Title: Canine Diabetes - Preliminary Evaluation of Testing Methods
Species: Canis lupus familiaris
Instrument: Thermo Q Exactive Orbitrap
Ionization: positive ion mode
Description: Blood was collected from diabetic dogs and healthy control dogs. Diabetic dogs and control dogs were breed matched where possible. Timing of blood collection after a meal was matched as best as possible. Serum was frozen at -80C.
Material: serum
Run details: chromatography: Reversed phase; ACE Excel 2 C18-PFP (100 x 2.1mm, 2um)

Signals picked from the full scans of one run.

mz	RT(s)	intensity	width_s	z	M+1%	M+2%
211.9839	38	5.8e5	2	-	-	-
300.9149	38	5.5e5	1	-	-	-
616.8236	38	4.1e5	1	-	-	-
684.8109	38	3.5e5	1	-	-	-
752.7994	38	3.4e5	1	-	-	-
156.0420	38	3.0e5	3	-	-	-
156.9398	38	2.2e5	2	-	-	-
588.8485	38	1.9e5	1	-	-	-
279.9714	38	1.8e5	1	-	-	-
622.8408	38	7.0e5	2	-	-	-
690.8283	38	5.8e5	2	1	18	-
196.9608	38	3.2e5	2	-	-	-
224.9267	38	2.7e5	2	-	-	-
292.9135	38	2.4e5	2	-	-	-
204.9568	38	2.4e5	2	-	-	-
820.7872	38	2.4e5	1	-	-	-
591.8564	38	2.3e5	1	-	-	-
656.8357	38	2.3e5	1	-	-	-
758.8161	38	4.7e5	1	-	-	-
826.8026	38	4.0e5	1	-	-	-
594.8644	38	3.2e5	1	-	-	-
625.8491	38	2.7e5	1	-	-	-
659.8446	38	2.3e5	1	-	-	-
662.8520	38	3.0e5	2	-	-	-
894.7903	38	2.7e5	1	-	-	-
167.0675	38	2.7e5	5	-	-	-
798.8255	38	2.1e5	1	-	-	-
272.9442	38	1.9e5	2	-	-	-
156.9483	38	1.9e5	2	-	-	-
304.8950	39	3.7e5	2	-	-	-
730.8390	39	2.8e5	1	-	-	-
181.0830	39	1.8e5	5	-	-	-
696.8452	39	1.4e6	2	-	-	-
764.8329	39	1.1e6	2	-	-	-
832.8205	39	8.0e5	2	-	-	-
733.8478	39	5.5e5	1	-	-	-
968.7950	39	3.8e5	2	-	-	-
165.0884	39	3.5e5	5	-	-	-
835.8288	39	2.9e5	1	-	-	-
869.8225	39	2.5e5	1	-	-	-
372.8821	39	2.4e5	2	-	-	-
179.1036	39	2.4e5	5	-	-	-
123.0415	39	2.3e5	5	-	-	-
440.8695	39	2.1e5	2	-	-	-
83.0296	39	1.9e5	5	-	-	-
699.8542	39	7.3e5	2	1	14	-
631.8663	39	6.8e5	2	1	17	-
900.8078	39	6.5e5	2	-	-	-
597.8729	39	6.4e5	2	-	-	-
665.8603	39	5.9e5	2	1	23	-
801.8356	39	4.2e5	1	1	9	-
767.8412	39	3.7e5	1	1	18	-
563.8790	39	3.6e5	2	-	-	-
137.0570	39	3.3e5	5	-	-	-
110.0211	39	2.4e5	5	-	-	-
635.3767	39	2.1e5	1	-	-	-
971.8039	39	2.0e5	1	1	19	-
666.3620	39	1.9e5	1	2	73	-
668.8690	39	7.6e5	1	1	15	-
600.8811	39	7.4e5	1	-	-	-
151.0727	39	4.0e5	5	-	-	-
940.8187	39	2.2e5	1	-	-	-
903.8172	39	2.2e5	1	1	29	-
96.0419	39	2.2e5	4	-	-	-
608.8695	39	1.8e5	1	-	-	-
710.8494	39	1.8e5	1	-	-	-
906.8249	39	1.1e6	1	1	16	-
974.8128	39	7.1e5	1	1	19	-
736.8567	39	5.7e5	1	-	-	-
804.8438	39	4.9e5	1	-	-	-
872.8329	39	3.4e5	1	-	-	-
139.0364	39	3.1e5	5	-	-	-
669.3714	39	2.6e5	1	2	44	-
121.0371	39	2.0e5	5	-	-	-
601.3825	39	1.9e5	1	-	-	-
703.3646	39	1.9e5	1	-	-	-
718.8366	39	1.7e5	1	-	-	-
310.9120	40	1.4e6	2	-	-	-
378.8992	40	1.2e6	2	-	-	-
446.8866	40	9.9e5	1	-	-	-
160.9678	40	5.2e5	3	-	-	-
697.8495	40	5.1e5	1	-	-	-
663.8551	40	3.9e5	1	-	-	-
514.8742	40	3.9e5	1	-	-	-
105.0423	40	3.4e5	5	-	-	-
582.8620	40	3.1e5	1	-	-	-
765.8362	40	2.7e5	1	1	53	-
132.9871	40	2.6e5	4	-	-	-
165.0520	40	2.3e5	5	-	-	-
833.8238	40	2.0e5	2	-	-	-
901.8096	40	2.0e5	2	1	57	-
179.0674	40	1.9e5	5	-	-	-
760.8210	40	1.0e6	1	1	19	-
828.8080	40	7.9e5	1	-	-	-
629.8609	40	4.8e5	1	1	37	-
346.8795	40	4.1e5	1	-	-	-
595.8672	40	4.0e5	1	-	-	-
414.8682	40	3.7e5	1	-	-	-
561.8731	40	2.9e5	2	-	-	-
125.0319	40	2.2e5	5	-	-	-
591.8516	40	1.8e5	1	-	-	-
614.8173	40	1.0e6	1	-	-	-
548.8273	40	8.3e5	1	-	-	-
616.8145	40	7.4e5	1	-	-	-
682.8048	40	6.8e5	1	-	-	-
684.8022	40	6.1e5	1	-	-	-
278.8925	40	5.5e5	1	-	-	-
750.7925	40	5.5e5	1	-	-	-
368.8703	40	4.4e5	1	-	-	-
742.7601	40	3.8e5	1	-	-	-
210.9053	40	3.6e5	1	-	-	-
124.0368	40	3.3e5	5	-	-	-
436.8577	40	3.1e5	1	-	-	-
740.7648	40	3.1e5	1	-	-	-
370.8682	40	2.1e5	1	-	-	-
280.8900	40	1.8e5	1	-	-	-
546.8299	40	1.2e6	1	-	-	-
480.8397	40	1.1e6	1	-	-	-
604.7883	40	7.0e5	1	-	-	-
606.7855	40	6.8e5	1	-	-	-
674.7728	40	5.5e5	1	-	-	-
672.7764	40	5.3e5	1	-	-	-
300.8833	40	4.5e5	2	-	-	-
426.8288	40	3.0e5	2	-	-	-
666.7427	40	2.7e5	1	-	-	-
730.7355	40	2.4e5	1	-	-	-
792.6878	40	1.9e5	1	-	-	-
302.8802	40	1.9e5	2	-	-	-
538.7982	40	1.1e6	1	-	-	-
596.7569	40	9.3e5	1	-	-	-
536.8011	40	9.1e5	1	-	-	-
526.7724	40	9.0e5	2	-	-	-
664.7442	40	5.9e5	1	-	-	-
594.7597	40	5.9e5	1	-	-	-
177.0605	40	5.7e5	1	-	-	-
346.8616	40	5.6e5	2	-	-	-
722.7029	40	5.0e5	1	-	-	-
155.0788	40	4.9e5	1	-	-	-
169.0944	40	4.6e5	2	-	-	-
472.8075	40	4.3e5	2	-	-	-
203.2225	40	4.1e5	7	-	-	-
598.7550	40	3.8e5	1	-	-	-
662.7478	40	3.7e5	1	-	-	-
652.7191	40	3.3e5	2	-	-	-
414.8477	40	3.1e5	1	-	-	-
724.6994	40	3.1e5	1	-	-	-
540.7957	40	3.1e5	1	-	-	-
780.6607	40	2.9e5	1	-	-	-
790.6909	40	2.5e5	1	-	-	-
782.6579	40	2.5e5	1	-	-	-
720.7068	40	2.2e5	1	-	-	-
840.6171	40	1.8e5	1	-	-	-
528.7695	41	1.2e6	2	-	-	-
404.8200	41	9.7e5	2	-	-	-
586.7279	41	8.5e5	2	-	-	-
278.8746	41	8.3e5	2	-	-	-
654.7156	41	6.1e5	2	1	18	65
530.7666	41	5.4e5	2	-	-	-
588.7253	41	4.8e5	2	-	-	-
712.6750	41	4.6e5	2	-	-	-
646.6837	41	4.5e5	2	-	-	-
714.6711	41	3.2e5	2	-	-	-
770.6339	41	2.6e5	2	-	-	-
772.6311	41	2.3e5	2	-	-	-
644.6865	41	5.3e5	2	-	-	-
584.7309	41	5.1e5	2	-	-	-
762.6012	41	3.0e5	2	-	-	-
522.7339	41	2.8e5	2	-	-	-
638.6508	41	2.6e5	2	-	-	-
764.5987	41	2.3e5	2	-	-	-
828.5891	41	2.1e5	1	-	-	-
830.5867	41	1.9e5	2	-	-	-
336.8330	41	1.3e6	2	-	-	-
452.7502	41	1.3e6	2	-	-	-
518.7407	41	1.3e6	2	-	-	-
508.7119	41	1.1e6	2	-	-	-
510.7089	41	1.0e6	2	-	-	-
576.6989	41	9.1e5	2	-	-	-
520.7377	41	8.8e5	2	-	-	-
462.7789	41	8.7e5	2	-	-	-
516.7436	41	7.9e5	2	-	-	-
566.6702	41	7.3e5	2	-	-	-
578.6963	41	7.2e5	2	-	-	-
498.6829	41	7.2e5	2	-	-	-
500.6800	41	6.5e5	2	-	-	-
636.6548	41	5.8e5	2	-	-	-
386.7595	41	5.0e5	2	-	-	-
702.6463	41	4.6e5	2	1	20	77
694.6132	41	4.4e5	1	-	-	-
570.6637	41	4.4e5	2	-	-	-
512.7055	41	4.0e5	2	-	-	-
396.7880	41	4.0e5	2	-	-	-
692.6168	41	3.7e5	1	-	-	-
496.6862	41	3.1e5	2	-	-	-
752.5731	41	2.8e5	2	-	-	-
628.6228	41	2.6e5	2	-	-	-
760.6064	41	2.5e5	2	-	-	-
750.5770	41	2.5e5	1	-	-	-
820.5606	41	2.3e5	2	-	-	-
706.6409	41	2.1e5	1	-	-	-
